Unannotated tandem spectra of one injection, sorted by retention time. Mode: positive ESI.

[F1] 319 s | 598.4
598.6(1.000);
287.1(0.701);
180.6(0.627);
131.1(0.418);
214.4(0.418);
277.1(0.412);
447.1(0.396);
181.1(0.378);
153.1(0.373);
453.2(0.362);
504.2(0.356);
535.3(0.356);
133.1(0.339);
102.1(0.328);
180.1(0.328);
230.6(0.328);
463.2(0.328);
521.3(0.328);
205.1(0.322);
315.5(0.322);
411.6(0.322);
147.1(0.316)

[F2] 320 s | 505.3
505.3(1.000);
235.5(0.381);
166.1(0.349);
133.1(0.344);
391.8(0.339);
164.4(0.333);
393.8(0.328);
240.1(0.323);
386.2(0.307);
477.3(0.296);
284.9(0.291);
384.7(0.291);
391.2(0.291);
402.8(0.286);
448.3(0.286);
460.2(0.275);
331.9(0.270);
334.2(0.270);
431.8(0.265);
306.8(0.259);
395.2(0.259);
160.4(0.254)

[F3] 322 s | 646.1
131.1(1.000);
638.2(0.837);
646.1(0.837);
613.1(0.790);
633.5(0.779);
646.4(0.779);
133.6(0.756);
646.4(0.744);
138.4(0.733);
633.7(0.721);
133.1(0.709);
159.8(0.709);
513.2(0.709);
591.1(0.709);
616.3(0.709);
644.4(0.709);
150.7(0.697);
154.4(0.697);
194.4(0.697);
403.9(0.697);
162.6(0.686);
266.1(0.686)

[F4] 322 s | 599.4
177.1(1.000);
199.1(0.868);
599.4(0.729);
599.7(0.636);
129.1(0.616);
288.7(0.523);
187.1(0.490);
499.3(0.457);
580.1(0.457);
323.8(0.444);
173.6(0.430);
432.6(0.430);
555.0(0.430);
276.7(0.424);
501.6(0.424);
574.1(0.424);
144.1(0.417);
230.1(0.417);
559.3(0.417);
193.1(0.411);
503.2(0.411);
559.5(0.411)

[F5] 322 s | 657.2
124.1(1.000);
657.1(0.827);
656.9(0.820);
151.1(0.747);
657.4(0.727);
647.4(0.626);
133.1(0.473);
604.4(0.467);
655.1(0.467);
189.1(0.460);
144.1(0.420);
533.8(0.413);
153.8(0.407);
583.0(0.407);
617.3(0.400);
201.1(0.393);
180.6(0.387);
551.4(0.380);
624.9(0.380);
192.5(0.367);
235.1(0.367);
221.1(0.353)

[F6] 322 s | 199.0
175.0(1.000);
139.0(0.853);
121.0(0.502);
157.0(0.490);
123.0(0.371);
159.0(0.354);
120.9(0.257);
140.8(0.228);
171.0(0.211);
97.2(0.207);
60.2(0.203);
141.6(0.203);
140.9(0.190);
178.9(0.190);
198.9(0.190);
153.0(0.186);
141.0(0.181);
156.3(0.181);
160.5(0.181);
140.0(0.177);
146.5(0.177);
139.9(0.160)

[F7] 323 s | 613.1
109.1(1.000);
613.1(0.994);
612.9(0.920);
175.1(0.853);
133.1(0.810);
233.1(0.620);
537.3(0.521);
163.0(0.491);
173.1(0.485);
293.8(0.460);
611.6(0.436);
159.0(0.429);
149.7(0.417);
207.1(0.393);
541.0(0.393);
132.7(0.380);
170.7(0.380);
613.5(0.380);
202.1(0.374);
294.5(0.374);
145.7(0.362);
386.2(0.356)

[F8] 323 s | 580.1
133.1(1.000);
189.0(0.866);
579.8(0.821);
192.1(0.634);
150.1(0.616);
264.5(0.607);
189.6(0.581);
299.2(0.571);
110.5(0.562);
175.1(0.554);
247.1(0.544);
146.1(0.536);
545.3(0.536);
151.1(0.527);
270.7(0.527);
125.0(0.518);
147.7(0.518);
390.5(0.518);
496.8(0.518);
158.1(0.509);
187.1(0.509);
106.4(0.500)

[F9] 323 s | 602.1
602.3(1.000);
602.1(0.377);
144.1(0.324);
146.1(0.275);
521.3(0.272);
602.1(0.264);
150.1(0.260);
189.0(0.257);
217.1(0.257);
580.3(0.257);
586.7(0.257);
173.1(0.253);
586.1(0.253);
188.0(0.241);
232.8(0.238);
517.3(0.238);
175.1(0.230);
133.4(0.226);
147.0(0.226);
174.4(0.226);
175.1(0.226);
253.1(0.226)

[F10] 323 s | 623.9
624.1(1.000);
203.1(0.689);
102.1(0.508);
173.1(0.508);
573.3(0.508);
500.3(0.500);
144.6(0.492);
183.8(0.492);
172.1(0.485);
151.1(0.462);
184.4(0.462);
602.5(0.462);
137.1(0.455);
241.1(0.455);
158.1(0.447);
232.1(0.447);
134.4(0.439);
267.7(0.439);
210.1(0.432);
229.5(0.432);
506.0(0.432);
603.7(0.432)

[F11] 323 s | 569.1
191.1(1.000);
146.1(0.723);
213.1(0.688);
567.3(0.652);
541.8(0.607);
125.7(0.598);
310.2(0.598);
567.6(0.598);
160.1(0.589);
568.8(0.589);
210.1(0.562);
130.4(0.544);
124.1(0.536);
173.1(0.518);
389.2(0.518);
495.9(0.518);
148.1(0.509);
299.1(0.509);
101.1(0.500);
168.1(0.500);
198.8(0.500);
303.2(0.500)

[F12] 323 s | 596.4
133.1(1.000);
372.5(0.661);
151.1(0.605);
102.1(0.519);
409.2(0.494);
537.0(0.444);
221.1(0.438);
419.2(0.432);
573.6(0.414);
178.8(0.407);
210.5(0.395);
146.1(0.389);
221.1(0.376);
536.8(0.376);
580.1(0.376);
174.4(0.370);
194.4(0.370);
183.1(0.364);
251.1(0.364);
467.3(0.364);
193.8(0.358);
224.1(0.358)

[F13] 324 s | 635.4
635.1(1.000);
633.4(0.942);
124.1(0.705);
177.1(0.684);
158.1(0.662);
601.9(0.633);
635.4(0.532);
163.1(0.518);
587.8(0.511);
166.6(0.503);
633.7(0.503);
194.6(0.489);
230.6(0.489);
303.2(0.489);
197.8(0.475);
444.5(0.475);
169.8(0.468);
261.2(0.468);
151.1(0.460);
621.0(0.453);
451.9(0.446);
635.6(0.446)

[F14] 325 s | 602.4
133.1(1.000);
199.1(0.767);
102.1(0.737);
134.1(0.699);
191.1(0.669);
147.1(0.646);
163.8(0.571);
587.7(0.526);
602.1(0.511);
224.1(0.481);
327.7(0.481);
382.5(0.481);
452.2(0.481);
183.6(0.474);
458.9(0.474);
462.3(0.474);
521.8(0.474);
415.2(0.459);
217.1(0.451);
109.1(0.444);
144.1(0.444);
148.1(0.444)

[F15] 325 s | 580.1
191.1(1.000);
124.1(0.738);
133.1(0.681);
177.1(0.652);
144.1(0.646);
373.7(0.489);
117.1(0.482);
369.8(0.482);
568.3(0.475);
567.6(0.468);
155.1(0.461);
551.1(0.461);
166.1(0.454);
413.2(0.454);
578.3(0.454);
165.1(0.447);
171.1(0.447);
283.1(0.447);
577.6(0.440);
488.0(0.433);
111.1(0.426);
187.4(0.426)

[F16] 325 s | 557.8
555.3(1.000);
183.1(0.987);
327.8(0.900);
214.4(0.875);
180.1(0.825);
215.1(0.812);
138.1(0.800);
181.1(0.800);
184.4(0.788);
244.6(0.788);
465.3(0.788);
556.3(0.775);
246.1(0.763);
469.3(0.750);
137.7(0.737);
139.0(0.737);
164.4(0.725);
169.8(0.725);
188.6(0.725);
153.1(0.712);
349.2(0.712);
539.4(0.712)

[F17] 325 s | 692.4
133.1(1.000);
692.4(0.693);
692.7(0.669);
207.1(0.638);
102.1(0.559);
521.8(0.512);
668.1(0.504);
124.6(0.480);
270.1(0.465);
632.9(0.465);
151.1(0.457);
124.1(0.449);
213.1(0.449);
631.3(0.449);
690.4(0.441);
144.1(0.433);
196.6(0.433);
506.3(0.433);
682.9(0.425);
145.1(0.417);
251.1(0.417);
510.3(0.409)

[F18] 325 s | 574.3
133.1(1.000);
247.1(0.911);
146.6(0.733);
146.1(0.696);
265.1(0.629);
102.1(0.570);
197.1(0.563);
158.4(0.533);
47.7(0.504);
151.1(0.504);
448.6(0.496);
106.3(0.489);
111.1(0.489);
209.1(0.489);
559.3(0.489);
181.1(0.481);
180.1(0.467);
153.1(0.459);
146.4(0.452);
558.1(0.452);
168.1(0.444);
199.1(0.437)

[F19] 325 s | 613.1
589.4(1.000);
133.1(0.811);
124.1(0.788);
158.1(0.788);
177.1(0.758);
613.4(0.697);
613.0(0.561);
383.7(0.515);
102.1(0.500);
531.0(0.500);
390.2(0.492);
439.2(0.492);
180.1(0.485);
276.2(0.485);
159.1(0.477);
202.1(0.477);
540.7(0.477);
239.1(0.470);
235.9(0.462);
173.6(0.455);
227.1(0.455);
475.2(0.455)

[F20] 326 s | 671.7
671.6(1.000);
671.4(0.924);
158.1(0.793);
151.1(0.662);
147.1(0.607);
133.1(0.565);
155.4(0.476);
207.1(0.476);
138.1(0.469);
52.1(0.441);
159.7(0.435);
166.1(0.435);
140.4(0.427);
102.1(0.421);
656.6(0.421);
150.6(0.414);
177.1(0.414);
365.7(0.414);
205.8(0.407);
283.2(0.407);
347.7(0.400);
366.2(0.400)

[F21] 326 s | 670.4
210.1(1.000);
144.1(0.646);
124.1(0.527);
133.1(0.527);
535.3(0.443);
515.0(0.425);
670.4(0.425);
649.9(0.419);
197.8(0.413);
146.1(0.407);
476.9(0.401);
159.7(0.383);
580.7(0.377);
135.7(0.365);
140.4(0.365);
655.9(0.365);
188.1(0.359);
505.8(0.359);
590.9(0.359);
411.7(0.353);
612.8(0.353);
151.6(0.347)

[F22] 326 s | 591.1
177.1(1.000);
133.1(0.982);
151.1(0.982);
102.1(0.909);
589.4(0.746);
466.5(0.709);
184.4(0.700);
179.1(0.682);
517.3(0.682);
410.1(0.618);
240.5(0.609);
521.6(0.609);
323.8(0.600);
265.1(0.591);
555.3(0.582);
109.1(0.573);
166.1(0.573);
124.1(0.564);
493.3(0.564);
195.1(0.555);
230.1(0.555);
339.7(0.555)

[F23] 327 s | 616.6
616.6(1.000);
133.1(0.736);
102.1(0.687);
180.1(0.654);
124.1(0.593);
205.1(0.588);
389.2(0.517);
177.1(0.505);
319.2(0.434);
614.4(0.434);
189.1(0.406);
159.8(0.401);
166.1(0.401);
189.0(0.396);
476.6(0.396);
604.2(0.396);
605.6(0.396);
614.9(0.396);
219.6(0.390);
188.1(0.385);
204.1(0.379);
86.2(0.374)

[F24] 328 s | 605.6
605.6(1.000);
133.1(0.755);
605.9(0.538);
605.4(0.481);
603.5(0.467);
185.1(0.382);
597.4(0.382);
166.1(0.363);
363.2(0.344);
583.3(0.344);
175.6(0.340);
577.3(0.340);
452.8(0.325);
593.7(0.321);
578.9(0.316);
605.9(0.316);
317.7(0.307);
217.1(0.297);
153.1(0.292);
328.7(0.292);
126.4(0.288);
151.1(0.288)

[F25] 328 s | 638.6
638.4(1.000);
638.6(0.938);
131.1(0.670);
173.1(0.534);
464.2(0.511);
189.0(0.489);
109.1(0.477);
221.1(0.466);
101.0(0.460);
151.1(0.460);
133.1(0.449);
611.3(0.449);
435.7(0.426);
536.6(0.420);
612.6(0.409);
638.9(0.403);
440.3(0.386);
563.9(0.386);
175.1(0.375);
144.1(0.369);
623.8(0.369);
545.1(0.364)

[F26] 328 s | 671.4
661.4(1.000);
667.7(0.914);
133.1(0.808);
291.1(0.760);
668.0(0.692);
166.1(0.664);
653.9(0.664);
671.6(0.664);
524.8(0.644);
264.5(0.635);
144.1(0.615);
188.1(0.615);
199.4(0.615);
642.0(0.615);
151.1(0.606);
424.6(0.606);
668.0(0.596);
668.1(0.586);
175.8(0.577);
177.1(0.577);
591.3(0.577);
667.8(0.577)

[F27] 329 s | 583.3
133.1(1.000);
567.3(0.585);
131.1(0.511);
163.0(0.480);
583.3(0.424);
195.1(0.415);
405.2(0.389);
177.1(0.371);
147.1(0.363);
203.1(0.349);
389.2(0.341);
101.0(0.332);
112.4(0.323);
183.1(0.323);
291.1(0.319);
131.7(0.314);
155.1(0.314);
566.3(0.314);
217.1(0.301);
363.2(0.297);
207.1(0.292);
135.1(0.288)

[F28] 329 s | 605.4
133.1(1.000);
605.6(0.717);
605.4(0.637);
233.1(0.468);
131.1(0.405);
151.1(0.380);
589.4(0.312);
588.9(0.295);
224.1(0.291);
115.1(0.287);
248.1(0.279);
225.1(0.270);
235.1(0.270);
477.8(0.270);
146.6(0.262);
158.1(0.262);
605.4(0.262);
320.2(0.257);
449.9(0.257);
539.3(0.257);
572.3(0.253);
584.3(0.253)

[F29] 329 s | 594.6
133.1(1.000);
594.6(0.806);
177.0(0.800);
594.9(0.630);
195.1(0.624);
594.4(0.570);
435.3(0.563);
153.8(0.509);
571.7(0.497);
147.1(0.491);
221.1(0.479);
199.1(0.473);
129.1(0.467);
232.1(0.467);
437.3(0.455);
177.1(0.442);
124.1(0.424);
112.4(0.418);
579.3(0.418);
269.8(0.412);
574.3(0.412);
580.8(0.412)

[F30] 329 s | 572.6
572.6(1.000);
136.1(0.964);
102.1(0.938);
177.1(0.893);
453.3(0.821);
133.1(0.786);
145.0(0.768);
163.0(0.696);
522.3(0.669);
158.1(0.661);
209.1(0.661);
535.8(0.634);
109.6(0.616);
125.7(0.598);
549.3(0.581);
142.4(0.571);
158.6(0.562);
173.1(0.562);
303.8(0.562);
321.8(0.562);
124.1(0.554);
257.1(0.554)

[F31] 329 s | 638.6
638.4(1.000);
133.1(0.735);
180.1(0.579);
638.9(0.480);
202.1(0.461);
177.1(0.456);
217.1(0.387);
638.6(0.382);
373.2(0.358);
603.7(0.333);
417.2(0.328);
163.0(0.323);
388.9(0.323);
604.0(0.314);
624.2(0.314);
636.9(0.314);
637.1(0.314);
161.1(0.309);
201.1(0.309);
607.0(0.309);
166.1(0.304);
158.1(0.299)

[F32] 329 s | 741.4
741.1(1.000);
741.5(0.600);
741.1(0.565);
133.1(0.447);
739.8(0.406);
291.7(0.376);
741.8(0.376);
109.1(0.371);
470.3(0.365);
618.0(0.365);
741.2(0.353);
230.8(0.347);
563.3(0.347);
693.6(0.347);
131.7(0.341);
175.1(0.341);
282.2(0.341);
551.3(0.341);
141.7(0.335);
217.1(0.335);
177.1(0.323);
249.1(0.323)

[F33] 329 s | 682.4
682.1(1.000);
682.7(0.910);
233.1(0.375);
682.4(0.336);
177.1(0.310);
570.3(0.293);
109.1(0.289);
158.1(0.289);
614.7(0.280);
653.1(0.280);
118.4(0.276);
397.2(0.276);
151.1(0.271);
598.7(0.267);
311.2(0.263);
573.2(0.263);
153.1(0.254);
153.8(0.254);
188.1(0.254);
545.3(0.254);
643.4(0.254);
131.6(0.250)

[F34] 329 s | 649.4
133.1(1.000);
102.1(0.832);
209.1(0.790);
177.1(0.681);
649.6(0.681);
197.8(0.580);
195.1(0.571);
471.3(0.546);
415.6(0.538);
619.8(0.538);
187.1(0.529);
606.2(0.529);
146.1(0.521);
404.6(0.521);
574.6(0.521);
151.1(0.513);
202.1(0.513);
304.5(0.513);
168.1(0.504);
189.6(0.504);
329.2(0.504);
533.8(0.504)

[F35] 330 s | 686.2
133.1(1.000);
686.2(0.995);
102.1(0.560);
177.1(0.500);
153.1(0.489);
399.5(0.451);
235.2(0.413);
507.3(0.391);
371.5(0.386);
129.1(0.375);
202.5(0.364);
451.3(0.364);
158.6(0.359);
144.6(0.353);
202.1(0.353);
337.2(0.353);
394.3(0.353);
583.9(0.353);
657.4(0.353);
115.0(0.348);
400.9(0.348);
212.1(0.342)

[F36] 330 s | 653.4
653.1(1.000);
653.4(0.794);
133.1(0.431);
481.3(0.380);
653.2(0.316);
191.1(0.300);
195.1(0.300);
653.1(0.300);
653.7(0.286);
177.1(0.266);
165.1(0.252);
619.9(0.246);
155.1(0.242);
503.0(0.242);
413.3(0.239);
603.6(0.239);
146.1(0.236);
199.1(0.232);
642.2(0.232);
433.3(0.229);
653.6(0.226);
71.2(0.219)

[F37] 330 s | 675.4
675.4(1.000);
233.1(0.765);
202.1(0.735);
653.0(0.687);
133.1(0.651);
124.1(0.590);
178.1(0.566);
675.2(0.566);
146.1(0.560);
129.1(0.464);
151.1(0.458);
437.6(0.428);
675.6(0.416);
160.6(0.410);
187.1(0.398);
239.1(0.398);
673.6(0.398);
151.1(0.391);
357.2(0.391);
360.2(0.391);
650.8(0.385);
611.4(0.379)

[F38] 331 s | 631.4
133.1(1.000);
631.4(0.877);
177.1(0.835);
631.1(0.780);
631.6(0.691);
180.1(0.530);
459.3(0.525);
169.1(0.491);
195.1(0.407);
277.1(0.398);
158.6(0.347);
173.1(0.339);
582.8(0.331);
629.6(0.318);
321.1(0.309);
225.6(0.305);
618.6(0.301);
584.3(0.297);
146.1(0.292);
586.3(0.292);
536.6(0.288);
70.0(0.284)

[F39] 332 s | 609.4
133.1(1.000);
609.0(0.920);
177.1(0.793);
609.4(0.561);
607.4(0.550);
609.7(0.540);
359.2(0.534);
607.9(0.519);
124.1(0.492);
150.6(0.428);
115.1(0.407);
247.1(0.407);
433.2(0.397);
168.1(0.392);
607.6(0.376);
132.1(0.365);
147.1(0.360);
488.3(0.360);
221.1(0.349);
109.1(0.344);
257.1(0.344);
166.1(0.339)

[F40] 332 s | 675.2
217.1(1.000);
146.1(0.755);
177.1(0.716);
627.4(0.686);
675.1(0.686);
107.1(0.657);
153.8(0.627);
325.7(0.618);
159.8(0.608);
489.3(0.608);
592.7(0.608);
417.2(0.598);
103.1(0.588);
127.1(0.588);
239.1(0.588);
241.2(0.588);
637.4(0.588);
109.1(0.578);
259.2(0.578);
635.6(0.578);
268.2(0.568);
632.3(0.568)

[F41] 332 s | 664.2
664.1(1.000);
662.6(0.614);
124.1(0.493);
173.1(0.480);
664.4(0.444);
663.9(0.408);
641.4(0.404);
177.1(0.368);
393.9(0.341);
653.6(0.336);
662.0(0.323);
394.9(0.305);
617.4(0.301);
627.4(0.301);
224.1(0.292);
386.5(0.292);
638.7(0.292);
653.2(0.292);
71.8(0.287);
104.1(0.287);
274.5(0.287);
609.4(0.287)

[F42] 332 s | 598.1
598.4(1.000);
133.1(0.969);
598.1(0.773);
597.9(0.768);
124.1(0.742);
191.1(0.732);
151.1(0.577);
146.1(0.541);
129.1(0.516);
173.1(0.500);
153.1(0.459);
247.1(0.459);
158.1(0.438);
163.0(0.428);
177.1(0.417);
595.4(0.407);
235.2(0.397);
581.3(0.371);
94.1(0.366);
154.1(0.366);
175.1(0.351);
583.9(0.345)

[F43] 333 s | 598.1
597.8(1.000);
102.1(0.807);
598.1(0.757);
177.1(0.555);
109.1(0.504);
291.1(0.472);
596.6(0.472);
203.0(0.449);
133.1(0.431);
598.4(0.417);
124.1(0.408);
277.1(0.367);
523.3(0.367);
434.2(0.349);
509.3(0.349);
233.1(0.344);
191.1(0.339);
421.2(0.330);
595.3(0.330);
158.1(0.326);
550.2(0.321);
153.8(0.316)

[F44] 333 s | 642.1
642.4(1.000);
642.1(0.771);
133.1(0.724);
626.8(0.641);
641.9(0.625);
101.1(0.552);
627.3(0.469);
613.5(0.406);
170.4(0.385);
131.6(0.380);
446.6(0.375);
223.6(0.359);
597.8(0.359);
161.1(0.344);
197.8(0.344);
306.2(0.344);
508.8(0.344);
567.3(0.344);
638.0(0.339);
541.8(0.333);
283.2(0.328);
580.0(0.328)

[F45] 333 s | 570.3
124.1(1.000);
109.1(0.881);
102.1(0.865);
173.1(0.810);
217.1(0.762);
189.0(0.722);
301.2(0.714);
158.1(0.619);
145.0(0.603);
261.1(0.595);
243.1(0.587);
554.1(0.580);
261.7(0.556);
486.0(0.556);
451.2(0.548);
557.8(0.548);
362.5(0.540);
121.4(0.524);
140.6(0.524);
194.4(0.524);
149.4(0.508);
299.5(0.508)

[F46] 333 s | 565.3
563.4(1.000);
207.1(0.769);
233.1(0.622);
189.0(0.608);
378.2(0.588);
565.1(0.574);
133.1(0.552);
109.1(0.539);
221.1(0.539);
177.1(0.525);
230.5(0.525);
554.6(0.525);
247.1(0.518);
124.1(0.503);
565.4(0.503);
565.6(0.497);
251.1(0.490);
563.6(0.490);
102.1(0.475);
113.1(0.469);
269.1(0.469);
149.8(0.455)

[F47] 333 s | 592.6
133.1(1.000);
124.1(0.979);
177.1(0.822);
144.1(0.788);
169.1(0.781);
146.1(0.678);
140.4(0.637);
189.1(0.630);
208.1(0.623);
529.3(0.596);
579.3(0.541);
163.0(0.534);
251.1(0.534);
399.9(0.534);
247.1(0.521);
361.2(0.514);
153.1(0.507);
118.1(0.479);
203.1(0.473);
584.5(0.473);
213.1(0.466);
140.7(0.459)

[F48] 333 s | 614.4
133.1(1.000);
124.1(0.731);
277.1(0.723);
102.1(0.677);
586.2(0.639);
166.6(0.615);
597.9(0.600);
598.1(0.562);
527.3(0.531);
564.8(0.531);
600.1(0.531);
145.4(0.523);
462.7(0.523);
610.3(0.523);
611.4(0.523);
520.6(0.508);
168.9(0.500);
211.1(0.500);
565.7(0.492);
582.3(0.492);
302.9(0.485);
158.1(0.477)

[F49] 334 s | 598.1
598.4(1.000);
177.1(0.921);
133.1(0.896);
221.1(0.732);
254.1(0.673);
102.1(0.667);
598.1(0.667);
158.1(0.627);
433.2(0.621);
190.1(0.608);
265.1(0.608);
163.0(0.569);
565.3(0.549);
247.1(0.529);
277.1(0.510);
149.7(0.484);
234.5(0.484);
157.0(0.471);
139.1(0.464);
207.1(0.464);
193.1(0.458);
144.1(0.444)

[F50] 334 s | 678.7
678.4(1.000);
133.1(0.949);
678.7(0.744);
177.1(0.631);
124.1(0.610);
677.2(0.543);
109.1(0.518);
678.9(0.451);
678.7(0.431);
565.5(0.420);
188.1(0.415);
477.3(0.405);
129.1(0.400);
380.6(0.395);
217.1(0.374);
553.3(0.364);
205.1(0.344);
574.9(0.344);
237.6(0.338);
415.2(0.338);
278.5(0.333);
554.3(0.333)

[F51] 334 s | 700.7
700.9(1.000);
700.4(0.765);
700.7(0.673);
133.1(0.638);
151.1(0.607);
177.1(0.505);
109.1(0.485);
527.3(0.393);
441.7(0.373);
187.8(0.352);
701.1(0.352);
155.8(0.332);
407.9(0.332);
697.1(0.332);
188.1(0.326);
390.2(0.326);
540.1(0.326);
668.9(0.326);
117.1(0.322);
169.1(0.316);
163.4(0.311);
89.8(0.306)

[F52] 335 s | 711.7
711.9(1.000);
133.1(0.801);
711.4(0.733);
260.2(0.580);
158.1(0.517);
217.1(0.483);
537.3(0.420);
682.6(0.420);
640.4(0.409);
594.7(0.392);
709.4(0.381);
637.2(0.375);
530.3(0.369);
540.5(0.364);
144.1(0.358);
193.1(0.358);
209.1(0.358);
680.4(0.352);
204.1(0.347);
609.4(0.347);
678.9(0.347);
131.1(0.341)

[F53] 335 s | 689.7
689.7(1.000);
689.4(0.860);
687.1(0.580);
124.1(0.564);
687.4(0.504);
133.1(0.440);
653.9(0.432);
686.7(0.428);
101.1(0.392);
158.1(0.380);
688.1(0.320);
689.9(0.312);
303.2(0.296);
195.1(0.280);
173.1(0.264);
239.1(0.260);
669.4(0.260);
151.1(0.256);
102.1(0.252);
146.7(0.252);
290.8(0.252);
169.1(0.248)

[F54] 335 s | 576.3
576.1(1.000);
549.3(0.972);
574.3(0.915);
145.0(0.868);
207.1(0.830);
133.1(0.802);
441.3(0.783);
574.6(0.783);
371.2(0.745);
573.3(0.717);
257.1(0.708);
183.1(0.688);
557.1(0.688);
576.3(0.679);
247.1(0.670);
173.1(0.660);
422.3(0.642);
131.1(0.632);
213.1(0.632);
217.1(0.623);
133.6(0.613);
145.0(0.613)

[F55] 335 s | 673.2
133.1(1.000);
656.6(0.789);
277.1(0.627);
177.1(0.516);
333.2(0.516);
458.6(0.478);
673.1(0.453);
239.1(0.441);
656.8(0.441);
210.8(0.428);
144.1(0.422);
194.1(0.422);
153.1(0.416);
334.2(0.416);
168.4(0.410);
405.9(0.410);
303.1(0.404);
449.8(0.404);
468.3(0.404);
354.7(0.397);
407.6(0.397);
131.1(0.391)

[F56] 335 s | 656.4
656.6(1.000);
656.4(0.798);
291.1(0.553);
187.8(0.509);
165.1(0.487);
109.1(0.456);
138.1(0.443);
151.1(0.438);
271.1(0.386);
102.1(0.373);
199.1(0.360);
210.5(0.355);
623.4(0.324);
239.6(0.312);
191.1(0.307);
596.0(0.303);
191.1(0.298);
179.1(0.294);
530.3(0.294);
550.3(0.294);
229.1(0.290);
536.7(0.290)

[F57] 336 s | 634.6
634.9(1.000);
634.6(0.831);
133.1(0.616);
634.4(0.591);
460.3(0.426);
217.1(0.413);
131.1(0.409);
509.3(0.409);
158.1(0.397);
165.1(0.397);
563.8(0.397);
177.1(0.388);
207.1(0.380);
247.1(0.368);
129.1(0.364);
160.0(0.364);
189.0(0.355);
191.1(0.355);
151.1(0.339);
479.3(0.335);
499.3(0.335);
233.1(0.326)

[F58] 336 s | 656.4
656.6(1.000);
656.2(0.712);
656.4(0.621);
147.1(0.327);
611.4(0.304);
435.2(0.291);
213.8(0.281);
261.1(0.261);
407.2(0.258);
133.1(0.255);
197.1(0.248);
654.9(0.242);
247.1(0.239);
226.8(0.225);
613.3(0.222);
168.1(0.219);
240.9(0.216);
245.1(0.212);
97.7(0.209);
489.3(0.209);
609.4(0.209);
653.4(0.209)

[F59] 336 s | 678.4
678.6(1.000);
678.4(0.554);
153.1(0.538);
133.1(0.533);
645.6(0.533);
177.0(0.500);
177.1(0.484);
631.8(0.418);
233.1(0.413);
668.4(0.397);
363.2(0.380);
657.4(0.375);
514.3(0.364);
352.9(0.359);
136.4(0.348);
168.1(0.348);
249.2(0.342);
544.0(0.342);
262.1(0.337);
89.1(0.332);
138.1(0.332);
282.7(0.332)

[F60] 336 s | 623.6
623.6(1.000);
133.1(0.874);
109.1(0.733);
621.9(0.681);
623.9(0.649);
623.4(0.617);
171.1(0.597);
609.4(0.476);
521.3(0.434);
213.1(0.408);
581.3(0.408);
620.8(0.377);
197.8(0.361);
615.2(0.361);
210.5(0.356);
396.0(0.356);
146.1(0.351);
153.8(0.351);
593.4(0.351);
155.1(0.340);
166.1(0.340);
235.2(0.340)

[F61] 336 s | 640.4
205.1(1.000);
133.1(0.840);
277.1(0.786);
623.4(0.756);
638.4(0.718);
495.3(0.695);
638.8(0.687);
158.1(0.672);
387.2(0.664);
594.8(0.641);
638.8(0.618);
177.0(0.611);
189.0(0.611);
234.1(0.611);
102.1(0.580);
507.3(0.573);
446.3(0.550);
421.2(0.527);
85.6(0.519);
510.3(0.519);
623.6(0.519);
624.1(0.519)

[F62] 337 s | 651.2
102.1(1.000);
124.1(0.754);
492.0(0.683);
611.4(0.563);
158.1(0.551);
190.1(0.545);
634.4(0.521);
573.3(0.455);
133.1(0.449);
389.2(0.443);
634.6(0.437);
583.3(0.431);
373.2(0.425);
612.0(0.425);
142.1(0.401);
434.6(0.401);
593.3(0.401);
649.6(0.401);
177.1(0.395);
215.1(0.395);
523.3(0.395);
613.4(0.395)

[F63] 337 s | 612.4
612.4(1.000);
612.6(0.846);
133.1(0.573);
102.1(0.431);
138.1(0.431);
610.9(0.431);
612.2(0.419);
124.1(0.415);
177.1(0.408);
507.3(0.373);
175.1(0.362);
305.2(0.362);
247.1(0.354);
195.1(0.338);
199.1(0.327);
202.5(0.304);
352.5(0.300);
609.8(0.300);
158.1(0.269);
166.1(0.269);
486.1(0.261);
168.1(0.258)

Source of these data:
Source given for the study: Actinomyces
Instrument: maXis
Project: ICBG Stuffs Upload
